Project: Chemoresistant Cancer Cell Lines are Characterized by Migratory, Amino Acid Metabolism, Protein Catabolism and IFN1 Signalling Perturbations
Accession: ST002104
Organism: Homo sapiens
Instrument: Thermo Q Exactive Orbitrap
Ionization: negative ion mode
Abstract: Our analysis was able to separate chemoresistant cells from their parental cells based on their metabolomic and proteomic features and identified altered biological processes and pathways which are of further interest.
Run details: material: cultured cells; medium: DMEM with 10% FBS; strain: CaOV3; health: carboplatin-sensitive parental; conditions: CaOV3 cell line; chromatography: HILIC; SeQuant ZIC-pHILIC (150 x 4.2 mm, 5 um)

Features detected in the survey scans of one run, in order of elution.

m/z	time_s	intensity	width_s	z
372.2211	575	1.4e6	34	-
389.1605	575	1.4e6	21	-
164.0984	575	1.3e6	3	-
274.8006	576	3.2e6	141	-
244.0652	576	9.0e5	14	-
603.2429	576	7.2e5	29	-
112.0230	576	6.1e5	12	-
404.1270	576	6.0e5	24	-
229.7904	576	5.6e5	27	-
306.0574	577	5.0e6	14	1
554.1645	577	7.7e5	14	-
519.1360	578	1.3e6	17	1
164.0450	578	9.7e5	6	-
390.0379	579	2.2e6	21	-
341.0788	579	1.3e6	12	-
518.1316	579	1.3e6	17	-
441.8325	579	7.9e5	16	-
457.2181	579	6.8e5	12	-
333.0931	579	6.3e5	20	-
138.8598	579	6.2e5	34	-
332.9362	579	5.8e5	12	-
196.0281	580	1.2e6	13	-
479.1983	580	6.5e5	16	-
437.0670	580	5.7e5	18	-
244.0045	581	3.4e6	15	-
352.8999	581	2.1e6	15	1
174.0984	581	1.7e6	15	-
246.0022	581	1.7e6	15	-
393.0634	581	1.0e6	9	-
265.9649	581	8.0e5	14	-
409.0740	581	7.7e5	8	-
683.2108	581	7.4e5	11	-
616.4067	581	7.3e5	15	-
165.1384	581	5.5e5	7	-
345.0664	582	2.6e6	14	1
391.0658	582	1.9e6	11	-
350.9022	582	1.7e6	15	-
348.8196	582	1.5e6	40	-
254.1028	582	9.9e5	16	-
95.9275	582	8.8e5	11	-
